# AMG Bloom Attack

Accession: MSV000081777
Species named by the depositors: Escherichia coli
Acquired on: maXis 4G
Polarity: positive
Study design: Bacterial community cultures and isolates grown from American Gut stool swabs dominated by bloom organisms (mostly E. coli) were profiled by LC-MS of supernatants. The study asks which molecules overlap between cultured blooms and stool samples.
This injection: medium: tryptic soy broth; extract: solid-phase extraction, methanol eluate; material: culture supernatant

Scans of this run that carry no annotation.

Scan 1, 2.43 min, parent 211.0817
(86.071 10) / (87.073 1) / (98.031 5) / (111.992 1) / (114.058 3) / (126.043 1) / (127.049 2) / (138.087 5) / (153.020 2) / (154.027 12) / (155.032 1) / (155.107 3) / (166.073 1) / (183.096 12) / (184.099 1) / (194.058 1) / (195.033 5) / (211.082 100)

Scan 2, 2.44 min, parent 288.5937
(83.036 4) / (86.071 29) / (87.073 2) / (93.017 3) / (95.032 4) / (110.038 100) / (111.041 6) / (116.036 78) / (117.038 3) / (138.025 3) / (161.061 3) / (178.081 22) / (179.082 2) / (181.058 1) / (183.095 4) / (206.068 3) / (211.083 1) / (223.090 38) / (224.092 4) / (251.076 47) / (252.078 6)

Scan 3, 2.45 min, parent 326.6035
(84.018 7) / (86.069 35) / (87.072 2) / (98.029 2) / (101.038 3) / (115.051 3) / (130.009 16) / (147.031 24) / (148.033 2) / (169.081 23) / (170.084 2) / (183.093 2) / (185.107 43) / (186.109 4) / (191.088 4) / (197.067 16) / (198.066 2) / (211.079 4) / (213.094 19) / (214.096 2) / (226.047 1) / (227.032 16) / (228.036 1) / (244.053 100) / (245.056 11) / (246.059 1) / (294.089 1) / (310.116 15) / (311.116 3)

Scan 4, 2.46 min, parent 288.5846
(83.033 2) / (86.068 28) / (93.015 2) / (95.029 3) / (110.035 100) / (111.037 5) / (116.032 78) / (117.036 3) / (138.020 4) / (155.043 1) / (161.056 3) / (178.076 22) / (179.078 3) / (181.050 1) / (183.090 3) / (206.062 3) / (211.076 2) / (217.077 1) / (223.082 40) / (224.085 4) / (234.050 1) / (251.068 50) / (252.071 6)

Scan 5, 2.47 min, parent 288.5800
(83.031 2) / (86.067 28) / (87.070 1) / (93.013 1) / (95.028 2) / (110.033 100) / (111.035 5) / (116.030 83) / (117.033 4) / (138.018 4) / (155.039 1) / (161.054 4) / (178.073 20) / (179.075 2) / (183.086 4) / (206.058 3) / (211.072 2) / (217.075 1) / (223.079 48) / (224.082 5) / (234.043 1) / (251.064 60) / (252.067 7)

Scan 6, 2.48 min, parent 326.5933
(84.015 9) / (84.051 1) / (86.067 36) / (87.069 2) / (98.025 1) / (101.036 3) / (115.045 3) / (116.030 5) / (128.063 17) / (130.005 15) / (147.026 23) / (169.075 22) / (170.078 2) / (171.055 2) / (175.047 2) / (183.086 3) / (185.066 3) / (185.102 43) / (186.103 4) / (191.082 4) / (195.045 2) / (197.061 12) / (198.062 3) / (211.073 3) / (213.052 5) / (213.087 20) / (214.090 2) / (217.045 5) / (226.040 2) / (227.025 14) / (228.029 2) / (244.046 100) / (245.046 9) / (282.123 2) / (310.107 14) / (311.108 2)

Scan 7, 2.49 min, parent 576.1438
(83.030 2) / (86.065 4) / (93.011 1) / (95.026 1) / (110.031 40) / (111.034 2) / (116.029 13) / (138.017 5) / (178.070 31) / (179.073 3) / (183.083 28) / (184.087 3) / (206.055 4) / (211.068 46) / (212.071 6) / (223.075 51) / (224.077 6) / (229.072 9) / (230.076 1) / (234.040 1) / (245.027 2) / (251.060 85) / (252.063 12) / (253.063 1) / (324.112 2) / (326.091 93) / (327.093 16) / (328.095 2) / (330.073 1) / (433.136 2) / (439.134 7) / (440.136 2) / (461.122 30) / (462.125 7) / (463.127 1) / (576.144 100)

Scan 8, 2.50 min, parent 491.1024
(119.005 2) / (136.024 29) / (137.027 2) / (183.080 1) / (229.069 100) / (229.269 1) / (230.071 18) / (231.074 1) / (235.056 17) / (236.058 2) / (263.040 8) / (264.042 1) / (328.100 1) / (344.053 2)

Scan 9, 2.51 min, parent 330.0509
(84.012 10) / (84.049 6) / (86.064 33) / (102.016 10) / (116.027 22) / (117.031 6) / (118.041 8) / (120.035 29) / (128.059 100) / (129.056 9) / (130.000 5) / (141.049 11) / (143.064 24) / (148.005 13) / (157.073 8) / (167.032 5) / (169.035 14) / (171.049 11) / (174.062 6) / (175.044 8) / (185.061 13) / (185.095 14) / (194.047 9) / (195.041 11) / (213.043 26) / (217.048 43) / (218.054 9) / (225.009 6) / (227.019 11) / (229.067 8) / (245.023 69) / (246.029 5) / (268.066 30) / (269.065 4) / (316.048 8) / (328.055 4)

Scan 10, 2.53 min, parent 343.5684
(86.062 7) / (112.043 20) / (113.027 3) / (113.044 2) / (115.041 2) / (116.026 2) / (120.034 12) / (127.037 15) / (140.027 4) / (142.042 37) / (142.066 3) / (152.022 2) / (154.037 3) / (155.021 10) / (156.034 18) / (157.046 6) / (169.042 22) / (170.046 2) / (183.077 6) / (185.093 2) / (186.062 18) / (187.064 2) / (197.026 11) / (213.003 3) / (214.046 42) / (215.049 5) / (216.051 3) / (217.048 8) / (229.065 100) / (230.025 3) / (230.068 11) / (243.038 5) / (294.040 2) / (310.079 4) / (311.062 11) / (312.061 2)

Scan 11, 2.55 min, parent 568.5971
(84.044 4) / (86.059 6) / (101.028 1) / (102.012 1) / (115.038 4) / (116.022 2) / (129.047 8) / (133.005 4) / (169.062 1) / (183.073 3) / (196.059 1) / (197.045 2) / (198.040 8) / (199.023 1) / (212.997 7) / (214.064 2) / (215.047 2) / (226.023 20) / (227.025 4) / (228.075 3) / (229.055 1) / (230.016 100) / (231.017 12) / (232.017 1) / (243.033 2) / (244.026 1) / (329.042 3) / (339.060 7) / (340.059 2) / (348.060 2) / (371.036 2) / (440.066 1) / (453.092 1) / (454.092 1) / (468.050 6) / (469.048 2)

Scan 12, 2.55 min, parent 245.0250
(86.033 1) / (86.060 1) / (91.013 1) / (93.031 2) / (96.994 1) / (98.018 6) / (102.982 1) / (103.012 2) / (105.008 1) / (113.023 1) / (116.999 1) / (119.018 1) / (120.030 41) / (121.031 4) / (122.070 1) / (125.991 1) / (126.026 2) / (126.992 1) / (127.026 1) / (130.995 3) / (137.012 2) / (147.047 1) / (148.009 2) / (153.002 7) / (154.008 49) / (155.010 2) / (156.018 1) / (160.048 1) / (172.041 8) / (173.040 2) / (184.994 1) / (199.055 1) / (200.021 1) / (217.041 18) / (218.047 2) / (245.025 100)

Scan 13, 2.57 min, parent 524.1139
(86.058 15) / (116.019 27) / (120.028 4) / (136.016 4) / (169.059 74) / (170.062 5) / (183.069 5) / (185.084 24) / (186.085 2) / (197.042 94) / (198.045 11) / (211.053 4) / (213.066 22) / (214.069 3) / (215.044 8) / (217.039 2) / (229.055 5) / (233.023 2) / (244.021 2) / (245.021 3) / (247.035 2) / (261.008 2) / (263.022 3) / (296.067 2) / (310.077 37) / (311.082 6) / (312.055 100) / (313.058 17) / (326.064 6) / (381.119 11) / (382.123 2) / (408.013 2) / (409.102 27) / (410.104 7) / (425.090 6) / (524.112 6)

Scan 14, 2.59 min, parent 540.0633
(84.005 2) / (86.057 21) / (87.016 2) / (98.016 3) / (101.025 3) / (125.998 5) / (126.034 3) / (141.038 9) / (155.011 2) / (155.047 14) / (167.041 4) / (169.055 2) / (183.030 9) / (183.067 14) / (195.025 4) / (200.049 72) / (201.050 7) / (211.048 10) / (215.042 100) / (216.044 10) / (217.048 2) / (228.031 21) / (229.036 3) / (230.008 2) / (294.047 5) / (308.058 8) / (312.050 3) / (316.044 9) / (325.039 4) / (365.049 2) / (391.058 4) / (409.059 7) / (410.064 2) / (418.050 4) / (426.078 2) / (537.058 5)

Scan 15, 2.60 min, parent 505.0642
(86.056 6) / (136.011 19) / (137.014 2) / (183.062 2) / (226.012 1) / (229.047 100) / (230.006 9) / (230.049 12) / (231.052 1) / (249.042 10) / (250.044 2) / (277.024 4)

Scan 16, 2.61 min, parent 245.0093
(86.051 1) / (91.011 1) / (98.012 10) / (103.004 1) / (105.022 1) / (120.022 50) / (121.025 3) / (125.009 1) / (126.016 1) / (130.984 1) / (137.005 1) / (148.006 1) / (152.992 3) / (153.999 28) / (155.004 2) / (172.028 4) / (197.035 1) / (199.026 1) / (217.027 10) / (218.036 1) / (245.009 100)

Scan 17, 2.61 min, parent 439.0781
(86.054 41) / (87.056 2) / (98.012 5) / (110.016 1) / (116.014 24) / (120.023 2) / (125.993 4) / (127.022 2) / (155.006 3) / (183.060 57) / (184.062 5) / (185.074 4) / (209.028 1) / (211.041 100) / (212.043 11) / (213.056 8) / (214.057 1) / (229.043 38) / (230.046 4) / (255.046 1) / (296.090 3) / (324.071 59) / (325.073 11) / (326.049 34) / (327.051 7) / (328.059 2) / (342.071 3) / (439.079 79)

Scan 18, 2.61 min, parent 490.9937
(86.053 4) / (98.012 3) / (104.002 33) / (105.005 3) / (116.014 28) / (118.991 2) / (120.022 61) / (121.025 8) / (136.009 24) / (137.010 2) / (153.999 3) / (181.008 10) / (201.007 21) / (202.011 2) / (217.028 24) / (218.030 4) / (228.989 29) / (229.043 100) / (229.992 5) / (230.046 12) / (235.029 12) / (236.031 2) / (244.010 3) / (245.010 49) / (246.013 7) / (263.011 44) / (264.009 4) / (328.005 3) / (357.986 4) / (360.017 32) / (361.022 4) / (375.987 71) / (376.991 14) / (377.984 5) / (393.984 2) / (490.994 78)

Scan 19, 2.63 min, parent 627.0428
(86.054 2) / (120.022 9) / (127.024 15) / (155.005 26) / (156.005 2) / (183.059 4) / (217.027 18) / (218.029 3) / (228.987 2) / (229.042 53) / (230.002 2) / (230.045 6) / (240.053 2) / (245.009 10) / (246.010 2) / (252.012 2) / (269.015 2) / (270.013 2) / (286.036 17) / (287.037 3) / (302.000 2) / (337.057 2) / (342.014 2) / (344.014 3) / (365.041 2) / (383.041 100) / (384.045 20) / (385.045 2) / (399.006 6) / (400.015 2) / (527.542 9) / (528.043 5) / (530.038 6) / (531.038 2) / (609.040 2) / (627.043 90)

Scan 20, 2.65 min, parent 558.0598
(98.012 2) / (120.022 1) / (125.994 2) / (171.066 3) / (195.019 1) / (199.049 3) / (229.044 2) / (263.012 21) / (264.015 3) / (296.054 2) / (360.018 100) / (361.021 21) / (362.023 2)

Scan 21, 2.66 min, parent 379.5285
(84.004 24) / (86.057 7) / (102.006 66) / (118.030 100) / (120.023 54) / (141.035 14) / (143.049 72) / (146.027 8) / (169.018 14) / (169.054 11) / (171.031 52) / (183.027 16) / (185.078 8) / (194.031 10) / (197.037 9) / (199.014 35) / (217.032 96) / (218.031 9) / (226.995 64) / (227.997 11) / (229.010 45) / (229.044 12) / (244.013 12) / (245.012 94) / (246.014 13) / (247.013 14) / (268.040 54) / (269.040 8) / (273.028 6) / (288.037 7) / (298.015 6) / (316.015 12) / (326.018 30) / (342.019 9) / (344.018 73) / (345.026 15)

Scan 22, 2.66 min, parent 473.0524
(86.055 3) / (120.024 6) / (183.063 2) / (211.045 1) / (217.031 15) / (218.032 2) / (229.047 100) / (230.049 12) / (245.012 12) / (246.015 2) / (263.014 2) / (342.020 1) / (376.044 8) / (377.052 1) / (473.053 9)

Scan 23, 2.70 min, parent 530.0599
(120.027 7) / (127.029 25) / (128.031 2) / (155.012 22) / (156.015 2) / (183.067 1) / (217.037 1) / (229.052 100) / (230.055 12) / (231.059 1) / (245.019 2) / (256.030 1) / (274.032 4) / (284.009 3) / (302.015 11) / (303.020 2) / (371.040 1) / (376.055 8) / (377.057 1) / (399.025 4) / (512.059 2) / (530.059 16)

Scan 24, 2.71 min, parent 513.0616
(84.007 7) / (86.058 4) / (98.016 3) / (101.026 5) / (120.028 16) / (121.031 1) / (125.999 5) / (147.996 2) / (167.045 3) / (171.074 28) / (172.077 3) / (181.018 2) / (195.027 6) / (199.023 2) / (199.057 14) / (200.058 2) / (209.000 3) / (217.038 13) / (218.041 2) / (227.003 5) / (245.006 100) / (246.009 12) / (247.009 2) / (278.046 2) / (292.038 5) / (318.042 3) / (342.031 11) / (343.033 2) / (355.007 2) / (358.057 2) / (427.082 3) / (455.066 12) / (456.068 4) / (472.084 5) / (473.087 2) / (486.059 2)

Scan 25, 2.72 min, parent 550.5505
(86.059 2) / (116.020 2) / (120.028 4) / (127.031 5) / (133.002 3) / (136.016 27) / (137.017 2) / (155.014 18) / (183.069 9) / (184.071 1) / (212.994 9) / (217.039 13) / (218.041 2) / (229.054 1) / (230.013 100) / (231.016 11) / (235.041 16) / (236.043 2) / (240.066 2) / (245.020 8) / (246.024 1) / (252.024 4) / (263.024 8) / (264.025 1) / (302.016 2) / (337.076 12) / (338.079 2) / (360.034 5) / (365.058 18) / (366.061 3) / (399.027 4) / (464.086 2) / (479.057 1) / (496.039 1) / (507.041 2) / (512.062 1)

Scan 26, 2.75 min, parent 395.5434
(86.060 57) / (110.025 40) / (116.020 27) / (118.996 12) / (120.029 66) / (127.032 26) / (130.011 12) / (132.024 21) / (132.044 11) / (136.018 100) / (144.022 12) / (145.014 56) / (148.014 10) / (155.018 44) / (156.014 16) / (165.991 17) / (167.001 14) / (168.009 22) / (178.006 10) / (183.014 24) / (202.996 29) / (217.010 33) / (217.042 50) / (218.009 13) / (229.002 34) / (229.059 98) / (230.058 17) / (233.032 39) / (237.042 11) / (245.024 29) / (261.013 38) / (286.052 11) / (302.024 14) / (318.016 12) / (383.066 18) / (394.012 17)

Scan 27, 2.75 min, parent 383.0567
(86.060 26) / (87.067 3) / (107.014 4) / (110.026 7) / (116.022 100) / (117.024 5) / (119.011 8) / (120.006 5) / (134.015 22) / (136.026 5) / (146.007 3) / (150.026 6) / (155.052 3) / (156.012 9) / (166.017 3) / (185.088 5) / (192.070 4) / (204.064 5) / (206.043 3) / (211.031 3) / (229.021 3) / (229.061 3) / (241.084 3) / (244.026 5) / (247.052 7) / (249.015 4) / (253.035 4) / (255.052 27) / (256.053 5) / (275.036 4) / (282.002 5) / (299.025 43) / (300.022 7) / (368.090 5) / (372.050 4) / (381.054 5)

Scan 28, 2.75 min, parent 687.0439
(86.060 9) / (116.021 7) / (120.030 9) / (127.033 4) / (128.027 4) / (155.017 7) / (167.012 6) / (183.073 8) / (185.013 4) / (189.007 4) / (190.019 4) / (211.054 5) / (212.016 8) / (213.994 4) / (215.051 4) / (216.990 7) / (217.041 6) / (217.999 16) / (229.058 72) / (230.014 10) / (230.059 9) / (243.032 4) / (244.025 4) / (245.983 4) / (247.015 5) / (265.019 5) / (331.036 11) / (332.036 5) / (359.019 5) / (440.065 13) / (441.070 4) / (533.997 5) / (569.066 4) / (572.041 4) / (684.082 17) / (685.078 100)

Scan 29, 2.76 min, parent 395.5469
(86.060 48) / (110.025 25) / (116.021 56) / (118.017 11) / (120.031 62) / (127.035 37) / (130.011 22) / (136.019 100) / (137.016 14) / (144.022 12) / (145.016 41) / (148.016 13) / (155.012 15) / (156.014 16) / (157.011 13) / (158.028 12) / (168.011 17) / (183.017 25) / (197.041 17) / (202.998 15) / (217.009 17) / (217.046 29) / (227.023 28) / (229.014 25) / (229.061 76) / (233.034 30) / (245.029 51) / (261.013 37) / (286.061 11) / (290.010 11) / (291.048 12) / (302.022 17) / (318.014 22) / (350.034 21) / (383.068 13) / (394.009 26)

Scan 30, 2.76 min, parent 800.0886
(86.062 10) / (116.023 5) / (120.032 13) / (136.020 6) / (147.016 5) / (155.017 5) / (169.065 6) / (183.075 9) / (185.052 17) / (195.033 13) / (197.044 6) / (199.025 25) / (211.053 6) / (213.035 28) / (215.051 16) / (217.042 18) / (227.008 24) / (229.025 14) / (229.059 11) / (230.022 7) / (243.033 17) / (244.031 13) / (245.027 17) / (247.030 8) / (310.046 8) / (344.039 100) / (345.043 19) / (356.070 10) / (391.037 12) / (455.099 11) / (457.055 17) / (588.060 50) / (589.061 16) / (797.136 7) / (798.133 17) / (800.093 39)

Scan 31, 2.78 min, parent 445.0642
(86.062 9) / (91.017 4) / (116.024 7) / (119.001 4) / (120.032 13) / (127.035 14) / (136.020 100) / (137.022 11) / (155.018 22) / (183.077 4) / (217.046 27) / (218.048 4) / (229.062 64) / (230.066 9) / (235.049 65) / (236.052 8) / (240.070 2) / (245.030 28) / (246.032 4) / (252.033 2) / (263.032 16) / (264.040 3) / (270.034 3) / (286.060 15) / (287.064 3) / (302.027 4) / (314.062 2) / (337.092 3) / (360.045 4) / (365.074 3) / (371.057 3) / (383.074 60) / (384.077 15) / (399.042 34) / (400.046 6) / (417.051 2)

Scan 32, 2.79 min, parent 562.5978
(84.011 12) / (86.062 6) / (98.021 5) / (101.031 5) / (118.039 30) / (120.033 31) / (126.005 10) / (167.051 8) / (171.081 56) / (172.084 6) / (195.035 12) / (199.029 30) / (199.065 34) / (217.047 29) / (227.013 46) / (228.015 5) / (229.027 11) / (245.029 23) / (247.032 7) / (292.050 26) / (318.055 6) / (326.042 15) / (341.059 8) / (342.045 29) / (343.048 6) / (344.046 100) / (345.048 18) / (358.070 6) / (391.063 11) / (405.052 12) / (427.101 10) / (455.085 22) / (456.088 6) / (472.105 10) / (486.079 5) / (555.109 6)

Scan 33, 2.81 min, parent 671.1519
(98.022 2) / (120.034 9) / (121.038 1) / (126.005 3) / (167.053 1) / (169.066 1) / (171.083 3) / (195.036 2) / (199.067 2) / (217.049 11) / (218.052 2) / (229.065 1) / (245.033 8) / (246.037 1) / (263.036 4) / (279.062 8) / (280.066 1) / (296.082 2) / (342.050 2) / (360.052 3) / (376.077 6) / (377.076 1) / (459.083 1) / (473.093 100) / (474.095 27) / (475.096 3) / (671.151 6)

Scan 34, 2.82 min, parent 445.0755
(86.065 12) / (91.018 5) / (116.027 5) / (119.004 6) / (120.035 14) / (127.039 14) / (136.024 100) / (137.027 12) / (155.023 20) / (183.081 4) / (217.050 30) / (218.055 4) / (229.068 66) / (230.073 8) / (233.037 3) / (235.055 72) / (236.058 11) / (245.035 23) / (246.038 4) / (252.036 3) / (263.041 16) / (264.045 3) / (286.069 16) / (287.069 3) / (302.039 2) / (303.035 2) / (337.096 3) / (360.052 4) / (365.083 3) / (371.064 4) / (383.084 77) / (384.086 15) / (399.050 36) / (400.053 10) / (408.037 3) / (417.055 4)

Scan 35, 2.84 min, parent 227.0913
(86.064 66) / (95.014 1) / (98.062 4) / (103.012 3) / (112.986 1) / (114.050 9) / (115.049 4) / (122.038 2) / (125.008 1) / (125.028 4) / (141.051 2) / (143.060 1) / (153.049 1) / (154.102 20) / (165.085 2) / (169.030 2) / (171.019 1) / (180.065 1) / (181.026 1) / (181.932 1) / (182.087 17) / (184.097 2) / (187.997 1) / (199.105 14) / (200.090 1) / (200.111 2) / (210.070 1) / (227.091 100)

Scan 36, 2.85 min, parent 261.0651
(86.065 33) / (87.068 2) / (91.020 2) / (103.017 2) / (105.033 2) / (112.992 2) / (114.051 4) / (117.028 1) / (120.037 100) / (121.040 7) / (130.017 1) / (132.031 2) / (136.026 2) / (146.045 1) / (170.043 3) / (188.077 17) / (189.084 1) / (192.032 2) / (216.025 1) / (216.060 11) / (217.066 1) / (233.078 23) / (234.086 3) / (244.041 1) / (261.065 92)

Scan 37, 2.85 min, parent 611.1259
(84.013 11) / (86.065 17) / (101.034 9) / (118.042 6) / (120.037 27) / (126.009 9) / (169.072 27) / (171.087 22) / (174.002 61) / (175.006 6) / (181.030 6) / (195.042 12) / (197.057 32) / (199.035 11) / (199.072 30) / (217.054 21) / (227.019 15) / (229.035 7) / (229.073 7) / (230.034 6) / (245.026 100) / (246.027 13) / (259.061 18) / (287.047 36) / (295.082 6) / (296.088 19) / (298.105 8) / (342.056 21) / (344.058 39) / (345.058 6) / (358.082 6) / (395.122 12) / (427.114 6) / (455.101 14) / (583.113 26) / (584.116 7)

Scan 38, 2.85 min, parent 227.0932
(86.065 69) / (87.019 3) / (89.024 5) / (109.010 5) / (114.048 32) / (115.080 4) / (120.041 3) / (122.020 3) / (125.029 3) / (126.000 3) / (137.090 4) / (138.033 3) / (140.092 2) / (154.103 24) / (154.904 4) / (155.111 4) / (161.946 3) / (165.034 3) / (179.057 3) / (181.029 3) / (181.106 3) / (182.055 3) / (182.087 43) / (183.028 3) / (183.099 4) / (196.998 3) / (197.041 3) / (199.043 4) / (199.082 5) / (199.111 18) / (199.997 5) / (201.029 3) / (210.016 3) / (225.047 4) / (227.093 100)

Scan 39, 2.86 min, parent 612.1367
(86.066 14) / (101.035 7) / (118.044 9) / (120.038 17) / (126.010 6) / (169.074 12) / (171.088 27) / (174.004 77) / (175.007 8) / (195.044 8) / (197.058 15) / (199.037 12) / (199.073 62) / (200.076 7) / (217.056 15) / (227.023 24) / (229.037 7) / (229.072 7) / (230.034 7) / (245.028 74) / (246.030 9) / (259.063 34) / (260.067 9) / (287.048 100) / (288.051 16) / (296.091 12) / (298.106 18) / (326.056 5) / (342.062 14) / (344.060 71) / (345.064 12) / (395.125 11) / (427.119 6) / (455.103 12) / (583.117 30) / (584.119 10)

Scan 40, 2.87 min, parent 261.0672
(86.066 35) / (87.067 2) / (91.024 2) / (93.037 5) / (103.019 3) / (105.032 3) / (107.011 2) / (112.990 5) / (114.004 6) / (114.041 2) / (117.028 3) / (118.021 2) / (119.027 2) / (120.039 87) / (121.041 7) / (122.045 2) / (131.025 3) / (132.035 3) / (136.036 3) / (146.045 3) / (155.024 3) / (167.028 2) / (168.020 2) / (170.043 5) / (187.030 2) / (188.077 19) / (189.077 4) / (206.022 2) / (215.080 3) / (216.060 17) / (220.032 4) / (233.082 19) / (234.077 3) / (234.099 3) / (236.063 2) / (261.068 100)
